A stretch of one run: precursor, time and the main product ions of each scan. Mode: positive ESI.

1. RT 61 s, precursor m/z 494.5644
mass = { 158.963, 206.904, 218.084, 218.917, 220.935, 226.951, 242.281, 270.312, 280.821, 285.903, 288.923, 347.171, 356.908, 362.928, 370.896, 406.696, 423.978, 424.900, 426.046, 427.119, 430.907, 443.718, 460.782, 463.789, 492.304, 492.552, 492.793, 494.565 };
intensity = { 2, 3, 3, 2, 6, 21, 3, 3, 2, 2, 15, 3, 3, 3, 2, 2, 2, 4, 2, 2, 4, 3, 3, 3, 2, 4, 3, 100 };

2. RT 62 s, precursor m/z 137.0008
mass = { 64.051, 97.994, 98.989, 101.002, 104.007, 105.977, 106.973, 106.999, 107.086, 107.996, 108.064, 109.993, 115.988, 116.006, 117.006, 118.003, 119.998, 123.167, 123.992, 124.958, 127.995, 129.011 };
intensity = { 9, 79, 7, 7, 5, 7, 7, 100, 5, 14, 6, 7, 8, 53, 6, 7, 7, 6, 7, 6, 7, 6 };

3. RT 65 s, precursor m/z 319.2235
mass = { 116.963, 118.986, 140.963, 159.948, 162.973, 164.968, 175.060, 178.955, 178.976, 180.983, 188.982, 203.994, 213.972, 240.986, 242.982, 245.130, 258.995, 260.997, 274.923, 281.068, 282.013, 317.200, 319.227 };
intensity = { 6, 7, 7, 6, 100, 6, 8, 5, 6, 19, 6, 8, 6, 48, 27, 7, 6, 6, 5, 6, 5, 11, 22 };

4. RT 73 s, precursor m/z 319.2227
mass = { 90.943, 97.995, 105.069, 116.972, 142.120, 162.974, 163.021, 163.977, 164.971, 172.931, 179.962, 180.984, 182.984, 196.040, 239.202, 240.986, 241.278, 241.928, 241.989, 242.944, 242.984, 243.978, 252.182, 259.006, 273.025, 300.192, 317.219, 319.226 };
intensity = { 5, 7, 5, 6, 5, 79, 6, 16, 11, 7, 6, 28, 7, 5, 5, 100, 7, 6, 10, 8, 11, 5, 5, 6, 5, 6, 6, 26 };

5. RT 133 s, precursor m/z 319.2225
mass = { 106.962, 117.073, 139.072, 150.065, 161.093, 162.972, 163.981, 164.973, 170.168, 177.167, 179.961, 180.985, 181.989, 185.922, 220.871, 235.022, 240.006, 240.951, 240.988, 241.989, 242.988, 244.265, 257.983, 275.194, 289.157, 317.163, 317.238, 319.225 };
intensity = { 9, 8, 9, 8, 9, 100, 11, 9, 8, 8, 7, 15, 9, 8, 8, 8, 7, 10, 63, 12, 15, 8, 10, 8, 11, 10, 8, 25 };

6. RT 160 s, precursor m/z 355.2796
mass = { 103.039, 136.042, 157.100, 165.091, 187.080, 190.078, 196.964, 204.965, 226.122, 252.096, 253.964, 274.741, 275.117, 279.083, 279.126, 279.197, 288.924, 291.127, 297.999, 304.007, 311.128, 313.318, 314.080, 337.919, 339.134, 353.141, 353.167, 355.282 };
intensity = { 10, 6, 8, 7, 7, 7, 7, 8, 7, 7, 8, 6, 7, 6, 15, 14, 8, 8, 9, 7, 7, 8, 7, 7, 8, 9, 9, 100 };

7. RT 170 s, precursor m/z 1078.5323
mass = { 126.057, 155.075, 212.150, 272.158, 289.012, 321.196, 349.186, 350.223, 362.153, 369.158, 369.215, 370.210, 468.117, 545.200, 582.300, 600.362, 613.280, 622.864, 640.204, 682.335, 683.326, 701.527, 717.397, 718.376, 779.361, 812.992, 879.031, 1078.537 };
intensity = { 9, 9, 9, 14, 10, 13, 20, 10, 12, 8, 100, 23, 9, 8, 10, 9, 10, 9, 8, 37, 17, 10, 9, 15, 9, 10, 10, 51 };

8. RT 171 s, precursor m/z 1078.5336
mass = { 98.062, 172.115, 270.141, 272.160, 295.177, 321.188, 322.216, 349.187, 349.251, 353.168, 354.189, 362.150, 369.212, 370.217, 407.014, 459.238, 461.172, 643.047, 665.245, 682.352, 683.341, 711.342, 717.390, 717.974, 779.396, 871.077, 897.597, 1078.536 };
intensity = { 8, 8, 14, 7, 16, 14, 9, 25, 8, 7, 8, 9, 100, 47, 8, 8, 7, 7, 7, 11, 10, 12, 11, 8, 9, 9, 8, 67 };

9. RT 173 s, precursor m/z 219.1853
mass = { 105.032, 105.069, 114.957, 122.076, 139.130, 149.105, 153.128, 161.106, 162.972, 164.037, 175.049, 176.059, 177.027, 177.067, 178.945, 179.963, 180.979, 187.004, 198.074, 199.064, 201.125, 202.094, 209.031, 209.123, 213.122, 217.105, 217.145, 219.186 };
intensity = { 3, 7, 4, 4, 3, 6, 4, 4, 6, 3, 4, 5, 4, 4, 4, 4, 4, 3, 3, 4, 4, 4, 3, 5, 4, 17, 3, 100 };

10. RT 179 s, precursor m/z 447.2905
mass = { 149.024, 151.106, 162.973, 186.085, 187.110, 214.073, 227.114, 229.167, 237.181, 239.097, 252.134, 269.168, 270.244, 278.063, 282.094, 292.105, 317.115, 324.084, 371.184, 383.216, 399.086, 400.157, 407.733, 422.967, 430.309, 445.040, 445.181, 447.292 };
intensity = { 8, 8, 9, 7, 8, 8, 7, 8, 8, 8, 7, 7, 7, 8, 8, 7, 9, 7, 8, 9, 8, 10, 10, 8, 14, 8, 11, 100 };

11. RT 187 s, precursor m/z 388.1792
mass = { 95.085, 136.974, 143.085, 144.078, 149.024, 190.109, 202.092, 214.919, 221.078, 225.130, 232.048, 254.167, 255.133, 269.133, 271.194, 282.099, 284.117, 297.121, 302.150, 305.171, 310.914, 331.159, 333.150, 335.100, 343.154, 365.170, 377.147, 388.182 };
intensity = { 8, 8, 7, 8, 6, 6, 6, 8, 7, 6, 8, 6, 7, 7, 7, 7, 15, 10, 7, 6, 8, 7, 7, 8, 11, 7, 8, 100 };

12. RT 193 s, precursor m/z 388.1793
mass = { 105.071, 106.071, 109.029, 139.109, 148.116, 149.029, 154.981, 158.061, 164.076, 178.061, 182.093, 183.068, 201.102, 209.097, 242.120, 282.106, 284.118, 285.122, 296.124, 297.123, 298.129, 315.846, 341.143, 343.109, 351.181, 366.041, 385.248, 388.180 };
intensity = { 7, 3, 2, 2, 2, 2, 2, 2, 2, 2, 2, 2, 2, 2, 2, 2, 12, 3, 3, 10, 3, 2, 2, 2, 2, 2, 2, 100 };

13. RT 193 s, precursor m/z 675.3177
mass = { 136.039, 175.073, 180.136, 201.131, 219.061, 238.101, 282.120, 319.041, 345.176, 401.145, 407.186, 497.256, 506.270, 511.267, 531.330, 546.549, 584.299, 585.301, 593.313, 594.087, 594.317, 595.349, 598.327, 601.791, 611.319, 612.319, 613.339, 675.325 };
intensity = { 11, 11, 12, 11, 11, 12, 12, 12, 14, 12, 12, 21, 15, 11, 14, 12, 27, 14, 21, 11, 18, 11, 16, 12, 51, 36, 13, 100 };

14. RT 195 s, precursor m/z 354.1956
mass = { 102.889, 132.083, 133.965, 162.098, 164.915, 168.986, 170.913, 183.067, 185.131, 199.022, 222.035, 225.133, 245.198, 254.167, 265.073, 274.138, 277.058, 277.148, 278.048, 280.128, 283.116, 284.117, 285.121, 295.068, 331.213, 336.198, 352.179, 354.195 };
intensity = { 4, 6, 5, 5, 5, 5, 5, 4, 5, 4, 4, 5, 5, 4, 5, 5, 7, 5, 4, 5, 5, 69, 16, 5, 5, 5, 5, 100 };

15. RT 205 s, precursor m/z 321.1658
mass = { 129.054, 139.034, 153.959, 162.974, 171.138, 174.045, 178.029, 180.981, 187.148, 189.122, 205.121, 209.152, 211.099, 217.151, 234.049, 240.983, 241.982, 245.076, 256.170, 257.059, 261.078, 262.955, 267.196, 292.926, 303.196, 319.190, 319.223, 321.169 };
intensity = { 9, 7, 6, 14, 18, 7, 7, 7, 6, 6, 6, 18, 6, 8, 9, 8, 7, 22, 5, 5, 8, 7, 7, 6, 6, 7, 19, 100 };

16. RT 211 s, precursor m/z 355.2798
mass = { 95.050, 148.003, 162.044, 162.973, 170.092, 203.114, 218.102, 218.908, 225.118, 232.903, 235.159, 242.120, 245.124, 251.130, 255.098, 255.177, 271.144, 275.144, 279.133, 279.198, 313.238, 315.033, 327.119, 327.209, 338.177, 353.170, 353.269, 355.281 };
intensity = { 10, 7, 7, 8, 8, 8, 8, 8, 9, 8, 7, 8, 8, 12, 10, 7, 8, 9, 8, 8, 9, 9, 11, 8, 7, 8, 15, 100 };

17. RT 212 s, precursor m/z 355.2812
mass = { 138.059, 148.004, 154.160, 177.088, 212.997, 215.132, 220.936, 243.112, 245.142, 250.140, 251.954, 252.868, 274.936, 277.175, 277.964, 279.190, 281.235, 288.788, 288.915, 310.181, 314.161, 316.696, 321.256, 339.168, 352.316, 353.201, 353.264, 355.283 };
intensity = { 6, 7, 5, 6, 5, 5, 6, 6, 6, 6, 5, 5, 5, 5, 5, 13, 5, 5, 5, 5, 6, 6, 5, 5, 6, 5, 11, 100 };

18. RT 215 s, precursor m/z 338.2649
mass = { 135.122, 183.062, 183.960, 204.137, 212.112, 212.255, 219.993, 233.213, 235.095, 236.012, 257.973, 258.968, 259.276, 259.972, 261.079, 269.116, 280.125, 291.256, 296.078, 297.107, 316.919, 319.198, 323.250, 327.133, 333.074, 335.224, 336.250, 338.266 };
intensity = { 8, 7, 6, 7, 7, 6, 8, 6, 7, 7, 6, 7, 8, 9, 8, 6, 7, 7, 9, 7, 6, 7, 7, 9, 7, 7, 10, 100 };

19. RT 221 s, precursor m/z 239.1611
mass = { 99.044, 111.039, 111.081, 121.102, 124.112, 135.079, 137.130, 149.946, 154.934, 155.098, 162.975, 164.974, 166.034, 175.112, 180.944, 180.984, 188.092, 202.168, 206.095, 213.122, 219.173, 220.989, 221.185, 231.121, 237.188, 239.163 };
intensity = { 5, 4, 5, 4, 6, 5, 5, 4, 5, 6, 18, 4, 8, 4, 8, 6, 6, 5, 6, 5, 5, 5, 6, 5, 3, 100 };

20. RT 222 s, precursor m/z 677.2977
mass = { 131.087, 252.131, 255.130, 258.949, 261.054, 300.109, 437.192, 482.252, 506.962, 507.136, 517.218, 535.236, 546.223, 554.056, 555.296, 556.289, 583.291, 584.305, 585.354, 590.249, 623.276, 649.269, 651.262, 655.237, 660.766, 675.338, 675.375, 677.299 };
intensity = { 2, 2, 2, 2, 1, 2, 2, 2, 2, 2, 2, 1, 1, 2, 5, 3, 7, 2, 2, 3, 1, 3, 2, 2, 2, 2, 4, 100 };

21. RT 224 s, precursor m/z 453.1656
mass = { 151.069, 164.144, 190.122, 206.192, 239.162, 243.146, 247.134, 252.956, 263.168, 285.140, 287.157, 301.127, 313.156, 345.153, 356.143, 376.073, 382.254, 386.105, 413.257, 414.261, 415.250, 450.236, 451.245, 453.166 };
intensity = { 8, 7, 8, 6, 56, 6, 8, 6, 6, 7, 7, 6, 6, 6, 6, 7, 7, 7, 7, 7, 8, 7, 6, 100 };

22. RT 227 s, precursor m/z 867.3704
mass = { 132.988, 240.099, 253.153, 338.175, 359.162, 381.104, 437.188, 439.194, 449.868, 453.167, 454.171, 455.080, 455.169, 455.339, 456.172, 456.673, 457.176, 492.904, 552.361, 552.839, 576.016, 677.301, 690.840, 772.741, 774.811, 776.962, 819.679, 834.325 };
intensity = { 6, 6, 5, 5, 4, 4, 16, 5, 6, 100, 35, 6, 21, 6, 5, 5, 6, 5, 4, 4, 6, 5, 5, 6, 6, 5, 5, 6 };

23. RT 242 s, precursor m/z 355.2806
mass = { 135.018, 178.051, 220.933, 277.069, 279.197, 280.228, 289.929, 294.154, 295.182, 336.249, 352.233, 353.138, 353.238, 355.278 };
intensity = { 9, 10, 7, 11, 5, 10, 13, 9, 12, 8, 14, 11, 15, 100 };

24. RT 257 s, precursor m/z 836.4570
mass = { 161.058, 167.082, 272.164, 285.124, 333.123, 355.108, 365.147, 383.213, 386.155, 403.788, 413.120, 419.198, 441.148, 442.160, 492.953, 513.038, 533.745, 538.353, 567.260, 568.257, 589.747, 621.325, 682.324, 683.326, 797.433, 832.497, 833.561, 836.458 };
intensity = { 4, 4, 4, 3, 4, 7, 4, 5, 5, 4, 4, 4, 4, 4, 4, 4, 5, 4, 24, 8, 4, 5, 19, 12, 4, 4, 5, 100 };

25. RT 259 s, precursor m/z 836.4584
mass = { 100.110, 156.038, 228.105, 290.160, 313.188, 333.117, 361.062, 373.115, 386.149, 409.346, 458.173, 459.173, 505.036, 545.325, 567.261, 568.256, 569.265, 603.056, 619.060, 680.693, 682.323, 683.328, 684.322, 685.332, 699.277, 704.735, 743.110, 836.459 };
intensity = { 2, 2, 2, 2, 3, 3, 2, 2, 8, 2, 3, 2, 2, 2, 11, 4, 3, 2, 2, 2, 18, 9, 3, 3, 2, 2, 2, 100 };

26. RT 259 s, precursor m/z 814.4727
mass = { 101.118, 128.107, 150.092, 156.046, 156.102, 167.100, 168.048, 182.062, 182.119, 213.161, 243.169, 264.121, 333.124, 361.035, 377.139, 410.232, 418.179, 419.192, 420.327, 469.244, 546.295, 554.313, 555.318, 671.399, 687.399, 796.472, 797.481, 814.476 };
intensity = { 8, 8, 7, 7, 41, 8, 11, 8, 24, 11, 8, 8, 18, 9, 9, 8, 21, 18, 7, 9, 10, 14, 8, 7, 8, 17, 9, 100 };

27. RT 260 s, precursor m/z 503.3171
mass = { 162.095, 198.206, 203.060, 232.927, 235.010, 271.125, 288.930, 295.185, 300.181, 343.127, 366.075, 366.856, 386.876, 400.188, 415.133, 421.074, 437.206, 438.147, 444.024, 503.316 };
intensity = { 6, 6, 6, 5, 6, 8, 6, 5, 6, 6, 5, 6, 7, 5, 6, 6, 7, 6, 7, 100 };

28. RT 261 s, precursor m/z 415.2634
mass = { 133.067, 145.063, 151.118, 181.013, 181.040, 182.113, 189.015, 202.057, 224.986, 258.111, 262.923, 284.898, 291.164, 295.189, 300.013, 317.912, 318.878, 330.055, 336.220, 341.183, 343.130, 345.139, 413.270, 413.338, 415.267 };
intensity = { 7, 7, 11, 9, 9, 7, 8, 7, 6, 6, 7, 7, 8, 7, 7, 6, 6, 8, 10, 6, 6, 5, 5, 8, 100 };

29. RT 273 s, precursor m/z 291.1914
mass = { 113.059, 116.061, 136.930, 139.920, 155.140, 160.130, 180.147, 192.100, 214.916, 219.176, 222.970, 230.962, 232.927, 233.119, 235.202, 253.191, 258.891, 264.137, 266.998, 271.144, 273.218, 273.917, 277.161, 289.124, 289.176, 289.218, 289.319, 291.192 };
intensity = { 5, 6, 5, 4, 4, 16, 6, 6, 4, 5, 6, 4, 9, 4, 4, 6, 6, 7, 6, 6, 9, 5, 5, 6, 11, 6, 6, 100 };

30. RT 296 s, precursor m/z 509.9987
mass = { 228.174, 237.221, 258.088, 281.188, 299.058, 311.191, 329.263, 330.280, 342.220, 351.031, 375.152, 383.860, 387.291, 394.974, 399.464, 422.108, 425.147, 427.148, 429.146, 432.169, 449.134, 450.865, 465.169, 485.702, 508.311 };
intensity = { 70, 80, 58, 58, 67, 63, 43, 63, 65, 85, 58, 62, 65, 63, 75, 60, 63, 72, 100, 83, 60, 58, 63, 80, 83 };

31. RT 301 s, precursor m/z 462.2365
mass = { 162.976, 176.025, 181.080, 183.113, 206.152, 208.065, 219.091, 232.864, 275.144, 297.302, 350.678, 357.140, 366.929, 373.204, 377.101, 384.859, 385.242, 386.156, 387.683, 396.130, 398.141, 405.318, 444.377, 457.350, 459.264, 460.343, 460.382, 462.239 };
intensity = { 7, 7, 6, 7, 6, 6, 6, 5, 5, 6, 5, 7, 6, 6, 5, 7, 5, 7, 7, 6, 7, 6, 7, 7, 5, 7, 5, 100 };

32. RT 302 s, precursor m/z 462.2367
mass = { 137.999, 186.096, 196.096, 232.093, 257.954, 266.128, 269.110, 320.308, 325.232, 342.246, 351.826, 358.119, 372.171, 373.993, 379.199, 383.653, 419.153, 423.156, 424.242, 434.104, 441.847, 443.254, 450.017, 454.151, 458.053, 460.429, 462.239 };
intensity = { 4, 4, 4, 3, 3, 3, 3, 3, 4, 3, 4, 3, 3, 3, 4, 3, 3, 3, 3, 5, 4, 4, 4, 4, 3, 3, 100 };

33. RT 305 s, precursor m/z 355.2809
mass = { 50.964, 143.093, 153.129, 196.124, 208.177, 212.084, 213.047, 220.934, 227.117, 242.077, 252.865, 253.099, 272.950, 279.180, 283.124, 288.163, 288.217, 288.924, 291.236, 292.262, 295.079, 313.181, 313.301, 330.222, 337.188, 337.246, 353.258, 355.281 };
intensity = { 5, 5, 5, 5, 6, 5, 5, 10, 5, 6, 5, 5, 8, 4, 5, 6, 6, 5, 8, 4, 5, 5, 5, 4, 4, 4, 5, 100 };

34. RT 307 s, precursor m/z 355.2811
mass = { 121.106, 132.988, 133.981, 147.070, 165.089, 168.174, 199.146, 212.989, 227.132, 233.125, 254.231, 258.908, 271.174, 279.109, 283.171, 288.915, 292.270, 293.277, 295.117, 313.188, 314.056, 320.159, 332.196, 353.252, 355.281 };
intensity = { 6, 5, 6, 6, 5, 5, 5, 7, 6, 7, 5, 5, 6, 7, 6, 6, 7, 6, 6, 11, 5, 7, 6, 6, 100 };

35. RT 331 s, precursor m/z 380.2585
mass = { 107.940, 135.018, 140.144, 195.114, 201.082, 218.158, 246.188, 247.185, 267.158, 277.221, 279.087, 295.192, 302.178, 302.884, 304.261, 310.097, 315.146, 316.262, 339.105, 339.193, 340.107, 358.126, 360.178, 365.242, 377.704, 378.254, 378.308, 380.259 };
intensity = { 5, 6, 4, 5, 5, 5, 5, 5, 5, 6, 5, 6, 6, 4, 4, 5, 5, 10, 4, 7, 5, 5, 5, 5, 5, 5, 6, 100 };

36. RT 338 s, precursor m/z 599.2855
mass = { 223.085, 243.941, 270.152, 289.147, 308.189, 316.065, 324.202, 333.205, 335.169, 372.139, 409.169, 422.807, 438.211, 440.207, 463.324, 491.328, 497.213, 512.236, 525.248, 526.250, 554.290, 567.213, 572.245, 573.250, 575.075, 597.281, 597.483, 599.284 };
intensity = { 7, 9, 10, 8, 7, 7, 7, 8, 8, 7, 7, 9, 10, 7, 7, 7, 7, 9, 7, 10, 10, 7, 9, 7, 8, 8, 7, 100 };

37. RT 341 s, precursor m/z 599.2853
mass = { 183.092, 230.970, 303.006, 314.239, 395.220, 399.190, 412.201, 439.215, 439.294, 440.212, 442.240, 451.183, 481.260, 483.205, 497.208, 511.238, 512.242, 513.242, 514.232, 525.241, 526.257, 555.300, 556.287, 570.255, 571.256, 572.262, 581.275, 599.285 };
intensity = { 2, 1, 1, 1, 2, 1, 2, 7, 2, 3, 2, 2, 2, 3, 2, 2, 7, 2, 2, 4, 2, 2, 2, 3, 5, 3, 2, 100 };

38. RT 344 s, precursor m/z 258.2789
mass = { 64.034, 107.082, 111.085, 112.971, 123.079, 133.100, 142.080, 151.108, 159.009, 161.129, 163.138, 171.067, 173.132, 175.877, 189.087, 189.166, 193.197, 198.108, 220.035, 224.113, 236.945, 256.259, 256.300, 258.279 };
intensity = { 5, 4, 6, 6, 5, 4, 6, 5, 7, 4, 6, 5, 4, 6, 5, 5, 5, 7, 6, 5, 4, 5, 17, 100 };

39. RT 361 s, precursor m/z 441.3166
mass = { 103.035, 150.952, 165.143, 190.090, 200.051, 207.125, 214.872, 217.031, 227.201, 243.117, 264.303, 306.128, 332.087, 360.764, 362.122, 362.793, 367.196, 371.150, 371.219, 375.306, 394.042, 395.212, 397.221, 424.344, 427.202, 438.719, 439.234, 441.317 };
intensity = { 7, 6, 6, 5, 7, 6, 5, 6, 12, 5, 5, 6, 7, 5, 7, 5, 5, 5, 5, 5, 7, 5, 5, 5, 6, 7, 5, 100 };

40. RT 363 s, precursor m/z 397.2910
mass = { 98.113, 109.103, 203.844, 227.208, 228.204, 247.078, 260.932, 267.109, 267.174, 270.074, 321.181, 343.182, 362.702, 377.349, 381.248, 386.669, 394.714, 394.741, 395.180, 395.337, 397.292 };
intensity = { 9, 11, 9, 9, 10, 10, 8, 8, 10, 9, 9, 10, 9, 9, 9, 10, 10, 11, 9, 9, 100 };

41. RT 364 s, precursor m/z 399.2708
mass = { 124.070, 158.966, 162.976, 163.864, 173.985, 178.218, 219.115, 226.063, 265.965, 282.900, 283.262, 307.676, 313.034, 313.224, 339.205, 354.295, 374.262, 384.879, 389.178, 397.062, 397.239, 397.291, 397.689, 397.736, 399.272 };
intensity = { 1, 1, 1, 1, 2, 1, 1, 2, 1, 1, 1, 2, 1, 1, 1, 1, 1, 1, 1, 1, 3, 10, 1, 1, 100 };

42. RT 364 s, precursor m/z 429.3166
mass = { 109.099, 121.067, 135.119, 149.097, 149.138, 165.091, 176.028, 206.032, 209.141, 214.071, 214.144, 219.979, 225.904, 226.955, 236.162, 283.108, 284.916, 311.139, 324.331, 328.918, 338.904, 387.041, 397.236, 406.232, 407.203, 411.363, 426.253, 429.320 };
intensity = { 5, 6, 6, 4, 5, 5, 4, 7, 6, 4, 6, 7, 5, 11, 4, 5, 5, 5, 4, 5, 4, 6, 5, 6, 4, 6, 5, 100 };

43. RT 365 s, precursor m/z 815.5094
mass = { 131.083, 173.140, 208.117, 217.037, 226.953, 254.164, 262.939, 288.931, 291.239, 332.936, 341.213, 414.294, 420.193, 441.199, 468.317, 515.779, 534.877, 613.315, 621.346, 681.883, 708.869, 731.918, 787.992, 811.558, 812.568, 815.514 };
intensity = { 5, 6, 10, 6, 6, 6, 6, 5, 7, 7, 6, 5, 7, 5, 5, 7, 4, 5, 5, 6, 6, 5, 5, 13, 5, 100 };

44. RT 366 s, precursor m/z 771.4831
mass = { 158.965, 226.953, 247.138, 271.145, 288.914, 292.906, 303.110, 311.293, 314.959, 362.922, 371.161, 449.291, 469.695, 473.746, 496.149, 501.171, 523.915, 551.834, 594.267, 619.274, 643.265, 685.370, 724.389, 728.788, 761.288, 768.524, 769.481, 771.488 };
intensity = { 9, 13, 6, 5, 6, 6, 9, 6, 5, 6, 5, 5, 5, 7, 7, 7, 7, 6, 6, 6, 7, 6, 7, 6, 6, 7, 5, 100 };

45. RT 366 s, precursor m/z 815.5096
mass = { 191.109, 221.122, 226.952, 227.982, 239.138, 346.831, 382.294, 476.787, 486.896, 496.668, 538.506, 540.883, 598.871, 625.276, 637.780, 661.596, 683.797, 690.145, 700.816, 707.656, 709.383, 769.023, 770.087, 785.212, 794.879, 812.416, 813.501, 815.511 };
intensity = { 6, 6, 6, 6, 8, 6, 6, 7, 7, 7, 9, 7, 6, 10, 7, 7, 6, 6, 6, 6, 6, 6, 6, 6, 6, 6, 6, 100 };

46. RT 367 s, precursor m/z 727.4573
mass = { 101.002, 200.959, 218.073, 240.966, 265.219, 307.236, 382.193, 388.864, 389.276, 427.223, 429.241, 448.309, 462.190, 489.870, 497.276, 507.321, 534.243, 567.095, 595.369, 607.263, 608.283, 641.346, 665.380, 668.314, 699.431, 725.487, 725.524, 727.459 };
intensity = { 5, 5, 6, 5, 5, 5, 5, 5, 7, 5, 6, 5, 5, 5, 6, 6, 5, 6, 6, 6, 11, 5, 7, 5, 6, 5, 5, 100 };

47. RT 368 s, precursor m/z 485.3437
mass = { 133.084, 171.059, 224.023, 227.200, 228.204, 231.123, 235.098, 341.192, 341.286, 350.901, 359.857, 391.347, 407.018, 408.091, 408.179, 420.858, 426.840, 442.244, 443.312, 450.089, 462.181, 469.337, 470.839, 479.193, 482.383, 482.785, 483.302, 485.345 };
intensity = { 3, 4, 4, 9, 3, 4, 4, 4, 3, 6, 3, 6, 4, 4, 5, 4, 4, 3, 3, 3, 4, 5, 4, 4, 4, 3, 4, 100 };

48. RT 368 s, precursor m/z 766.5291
mass = { 133.089, 189.108, 215.094, 301.151, 313.199, 360.892, 368.838, 392.179, 405.269, 419.169, 424.877, 424.906, 456.751, 488.936, 503.857, 508.276, 547.788, 571.293, 629.998, 640.738, 645.766, 655.330, 658.778, 689.152, 749.498, 754.800, 764.457, 766.534 };
intensity = { 25, 26, 35, 27, 23, 25, 23, 30, 26, 26, 30, 27, 25, 35, 28, 25, 27, 27, 28, 25, 32, 27, 25, 33, 37, 25, 26, 100 };

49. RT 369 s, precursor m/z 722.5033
mass = { 105.071, 133.089, 169.079, 171.020, 175.094, 221.081, 262.068, 264.963, 273.213, 291.231, 339.182, 353.310, 404.096, 432.202, 441.292, 444.289, 516.086, 527.013, 543.269, 557.360, 562.252, 578.307, 588.295, 635.826, 673.929, 685.813, 719.533, 722.507 };
intensity = { 15, 16, 17, 18, 20, 17, 23, 18, 17, 44, 16, 18, 20, 18, 17, 16, 21, 19, 19, 17, 21, 17, 16, 17, 17, 17, 21, 100 };

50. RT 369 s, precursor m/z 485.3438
mass = { 157.054, 199.095, 239.153, 268.878, 271.239, 319.144, 348.036, 353.026, 363.817, 365.165, 401.179, 420.028, 438.719, 439.177, 443.157, 445.905, 457.223, 465.344, 469.255, 483.227, 485.343 };
intensity = { 6, 6, 4, 4, 5, 5, 4, 4, 4, 10, 3, 3, 4, 5, 4, 4, 4, 4, 4, 4, 100 };

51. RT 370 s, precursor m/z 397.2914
mass = { 150.029, 215.085, 227.207, 250.182, 263.175, 273.065, 275.095, 279.137, 329.235, 330.931, 397.290 };
intensity = { 6, 4, 4, 5, 4, 5, 4, 4, 6, 4, 100 };

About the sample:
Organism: Cyanobacteria
Acquired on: maXis
Preparation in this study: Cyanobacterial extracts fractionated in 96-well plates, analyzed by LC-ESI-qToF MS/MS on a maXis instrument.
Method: LC-ESI-qToF MS/MS, maXis
Project: Cyanobacteria
Repository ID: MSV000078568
